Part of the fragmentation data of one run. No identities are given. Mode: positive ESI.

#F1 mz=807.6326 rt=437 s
Mass, Relative [%]
184.074, 4
504.351, 1
506.356, 1
579.528, 1
605.551, 1
624.569, 14
720.548, 1
748.563, 21
788.573, 1
788.620, 3
807.629, 100

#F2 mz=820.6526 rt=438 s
Mass, Relative [%]
184.074, 25
761.530, 1
762.600, 100

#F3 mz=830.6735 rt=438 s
Mass, Relative [%]
184.074, 16
772.621, 100
830.672, 28

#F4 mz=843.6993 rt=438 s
Mass, Relative [%]
184.074, 19
767.626, 1
785.564, 2
785.653, 100
843.703, 15

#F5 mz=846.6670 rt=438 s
Mass, Relative [%]
184.074, 13
786.086, 1
788.614, 100
846.663, 18

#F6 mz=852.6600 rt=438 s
Mass, Relative [%]
184.074, 22
184.103, 1
362.282, 2
392.293, 5
612.536, 2
749.449, 2
749.507, 2
752.526, 2
753.496, 2
753.563, 16
788.604, 21
788.629, 13
790.482, 2
791.501, 3
792.521, 25
793.565, 2
794.603, 100
800.580, 2
810.585, 5
811.585, 5
827.642, 3

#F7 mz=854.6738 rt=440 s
Mass, Relative [%]
184.074, 12
796.621, 100
854.671, 14

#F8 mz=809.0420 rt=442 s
Mass, Relative [%]
125.002, 4
146.981, 6
184.073, 100
185.075, 5
524.313, 3
580.530, 3
624.582, 17
625.525, 14
625.575, 42
626.530, 5
626.585, 5
667.571, 7
721.528, 5
721.569, 5
748.556, 5
748.580, 9
749.557, 73
749.609, 5
750.492, 6
750.548, 17
751.517, 7
782.568, 4
785.663, 12
788.606, 50
789.584, 5
789.615, 13
789.644, 6
809.051, 4

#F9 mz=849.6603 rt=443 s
Mass, Relative [%]
184.073, 16
185.077, 3
186.076, 1
790.549, 2
790.619, 5
791.624, 30
849.652, 100

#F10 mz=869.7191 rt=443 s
Mass, Relative [%]
184.073, 18
811.589, 2
811.666, 100
869.715, 13

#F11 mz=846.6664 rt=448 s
Mass, Relative [%]
184.074, 12
788.613, 100
846.658, 24

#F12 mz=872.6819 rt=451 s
Mass, Relative [%]
184.074, 10
814.630, 100
872.675, 24

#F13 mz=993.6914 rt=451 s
Mass, Relative [%]
184.074, 14
798.633, 2
799.664, 100
993.685, 21

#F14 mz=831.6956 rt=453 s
Mass, Relative [%]
184.074, 34
755.644, 1
773.652, 74
813.690, 1
831.692, 100

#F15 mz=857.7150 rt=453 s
Mass, Relative [%]
184.074, 18
797.643, 2
798.639, 3
799.596, 2
799.661, 100

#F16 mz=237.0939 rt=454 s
Mass, Relative [%]
88.937, 7
98.977, 2
114.954, 5
116.969, 100
134.979, 8
152.988, 3
195.037, 79

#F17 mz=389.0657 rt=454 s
Mass, Relative [%]
116.968, 27
134.979, 4
152.989, 2
195.036, 100
329.011, 1
371.054, 20
389.064, 6

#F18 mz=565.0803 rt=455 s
Mass, Relative [%]
116.968, 3
159.014, 1
195.036, 23
252.954, 1
268.948, 3
295.002, 2
310.996, 5
329.007, 11
353.047, 4
369.871, 1
371.053, 100
565.083, 8

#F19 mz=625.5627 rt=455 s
Mass, Relative [%]
59.063, 100
60.060, 2
116.971, 3
121.013, 10
177.043, 4
195.031, 6
195.039, 6
203.092, 12
237.085, 17
259.118, 9
285.168, 30
285.182, 11
303.177, 4
431.101, 8
431.116, 8
431.208, 2
504.306, 2
551.438, 5
567.375, 4
567.419, 4
589.572, 2
590.516, 2
590.532, 6
607.627, 5
608.586, 1

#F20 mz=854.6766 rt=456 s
Mass, Relative [%]
184.075, 12
655.566, 3
671.625, 2
794.073, 2
794.512, 1
794.580, 2
794.621, 3
795.524, 1
795.604, 3
796.618, 100
824.595, 1
837.603, 1

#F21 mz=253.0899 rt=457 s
Mass, Relative [%]
59.063, 44
88.937, 2
114.953, 3
116.968, 73
134.979, 5
152.988, 3
195.036, 100
253.089, 11

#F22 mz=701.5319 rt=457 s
Mass, Relative [%]
59.063, 100
184.072, 48
253.079, 10
427.301, 4
584.486, 5
616.492, 10
684.492, 16
684.586, 22

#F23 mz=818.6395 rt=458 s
Mass, Relative [%]
184.073, 16
616.608, 1
633.578, 2
656.618, 1
759.528, 5
760.584, 100
818.637, 64

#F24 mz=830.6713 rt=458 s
Mass, Relative [%]
184.073, 19
668.616, 2
770.604, 5
772.621, 100
830.667, 71

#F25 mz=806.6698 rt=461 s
Mass, Relative [%]
184.074, 28
623.502, 2
665.585, 3
747.494, 2
747.617, 1
748.621, 100
806.669, 24

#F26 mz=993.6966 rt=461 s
Mass, Relative [%]
184.073, 13
781.663, 1
798.637, 1
799.667, 100
933.623, 3
993.690, 26

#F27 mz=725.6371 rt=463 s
Mass, Relative [%]
59.063, 13
584.488, 7
664.484, 5
665.437, 11
665.462, 12
707.663, 2
708.598, 5
725.644, 100

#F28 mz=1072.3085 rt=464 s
Mass, Relative [%]
223.065, 1
267.007, 2
281.052, 4
297.085, 1
341.021, 5
355.068, 23
371.101, 15
415.042, 1
429.089, 12
445.125, 15
503.092, 4
503.113, 3
519.177, 1
577.124, 1
630.609, 1
667.173, 1
878.657, 1
1021.256, 1
1037.203, 2
1037.270, 11
1068.844, 3
1072.309, 100

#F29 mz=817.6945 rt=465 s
Mass, Relative [%]
184.073, 18
185.077, 6
186.079, 6
187.078, 1
602.580, 1
626.582, 3
750.550, 1
750.580, 1
758.568, 1
759.574, 20
782.658, 1
782.685, 1
787.663, 1
799.669, 1
799.716, 1
800.621, 1
800.687, 1
809.656, 1
809.687, 1
813.683, 1
815.040, 1
815.085, 1
817.693, 100

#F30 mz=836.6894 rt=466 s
Mass, Relative [%]
184.073, 3
652.599, 8
653.601, 56
776.595, 10
777.594, 100
833.985, 2

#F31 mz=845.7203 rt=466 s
Mass, Relative [%]
184.074, 21
769.654, 1
787.665, 100
845.717, 15

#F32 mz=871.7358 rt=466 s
Mass, Relative [%]
184.074, 19
795.671, 1
811.074, 1
813.680, 100
871.736, 13

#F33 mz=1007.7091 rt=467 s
Mass, Relative [%]
184.074, 13
813.682, 100
1007.710, 20

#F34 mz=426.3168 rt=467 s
Mass, Relative [%]
86.100, 2
104.106, 1
118.922, 1
136.932, 1
162.946, 16
180.190, 1
180.957, 2
184.077, 3
222.022, 6
240.040, 1
264.271, 13
345.211, 1
374.373, 1
402.302, 1
404.323, 2
409.424, 1
417.318, 18
426.320, 100

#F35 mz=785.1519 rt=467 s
Mass, Relative [%]
86.097, 1
124.997, 4
184.073, 100
184.101, 1
185.075, 8
339.287, 3
643.587, 5
726.565, 5
759.637, 1
760.551, 9
760.572, 15
782.567, 8
782.608, 9
783.546, 3

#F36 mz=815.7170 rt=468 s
Mass, Relative [%]
125.001, 3
184.075, 100
185.078, 35
186.079, 13
797.676, 8
813.075, 5

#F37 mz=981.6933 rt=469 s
Mass, Relative [%]
184.074, 15
787.595, 2
787.671, 100
981.694, 22

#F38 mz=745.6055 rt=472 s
Mass, Relative [%]
184.074, 6
236.239, 2
264.268, 5
364.357, 3
392.386, 1
586.593, 31
604.603, 100
684.567, 4
727.611, 13

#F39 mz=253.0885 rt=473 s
Mass, Relative [%]
59.063, 41
88.938, 3
114.953, 2
116.969, 68
134.979, 5
152.989, 3
195.037, 100
253.090, 12

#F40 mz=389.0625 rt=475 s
Mass, Relative [%]
116.968, 29
134.979, 4
152.991, 2
195.037, 100
371.053, 20
389.068, 6

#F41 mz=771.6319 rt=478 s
Mass, Relative [%]
100.115, 1
184.075, 4
262.249, 5
392.395, 2
612.607, 31
630.616, 85
710.590, 4
712.509, 1
753.614, 9
753.642, 4
753.685, 2
771.631, 100

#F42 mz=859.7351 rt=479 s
Mass, Relative [%]
184.073, 18
783.684, 1
801.683, 100
859.731, 17

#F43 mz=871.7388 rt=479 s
Mass, Relative [%]
184.072, 17
813.609, 2
813.682, 100
871.738, 13

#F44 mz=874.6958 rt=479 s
Mass, Relative [%]
184.073, 53
815.586, 18
816.647, 100
871.867, 2

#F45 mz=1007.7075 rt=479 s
Mass, Relative [%]
184.073, 14
617.511, 1
710.585, 1
813.684, 100
1007.712, 22

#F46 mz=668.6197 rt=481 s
Mass, Relative [%]
55.057, 1
83.087, 2
100.113, 40
295.194, 3
296.201, 4
311.300, 2
312.295, 1
313.208, 2
324.238, 2
352.231, 1
369.349, 2
385.282, 2
548.953, 1
608.469, 13
633.524, 1
633.554, 1
633.598, 1
650.583, 2
650.659, 1
651.537, 1
666.475, 1
666.513, 1
668.614, 100

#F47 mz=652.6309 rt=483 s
Mass, Relative [%]
59.063, 13
60.048, 1
249.223, 1
263.236, 1
264.272, 2
266.246, 1
285.294, 1
337.276, 21
339.288, 2
339.314, 1
340.283, 1
353.259, 1
355.281, 2
355.321, 20
381.293, 2
576.557, 4
576.585, 3
594.579, 1
598.630, 1
615.533, 1
616.602, 4
617.554, 22
617.592, 1
617.616, 1
634.616, 23
635.564, 3
650.558, 2
652.631, 100

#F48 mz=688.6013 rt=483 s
Mass, Relative [%]
131.074, 1
133.104, 1
239.238, 2
267.269, 2
313.275, 14
315.269, 4
337.285, 1
339.291, 15
341.307, 17
342.307, 2
387.309, 9
387.335, 2
389.303, 9
415.342, 15
579.534, 20
653.565, 100
671.564, 28
688.596, 68

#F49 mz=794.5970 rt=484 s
Mass, Relative [%]
125.000, 1
184.074, 11
262.251, 1
287.238, 1
336.363, 1
361.275, 5
425.294, 1
425.324, 1
434.327, 1
434.340, 2
484.262, 1
484.295, 1
526.331, 1
600.580, 1
613.606, 2
653.550, 3
653.576, 1
653.612, 2
699.269, 1
734.407, 1
735.498, 2
735.524, 1
759.319, 1
759.451, 2
759.530, 1
777.609, 2
794.604, 100

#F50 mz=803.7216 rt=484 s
Mass, Relative [%]
125.000, 3
184.074, 100
185.077, 31
186.078, 11
785.683, 7
801.121, 3

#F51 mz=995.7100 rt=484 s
Mass, Relative [%]
184.073, 15
401.194, 2
783.660, 2
801.684, 100
978.738, 1
995.715, 24

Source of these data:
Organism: Homo sapiens
Method: positive mode QTOF
Clinical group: bipolar disorder (type I)
Material: fasted plasma
Study: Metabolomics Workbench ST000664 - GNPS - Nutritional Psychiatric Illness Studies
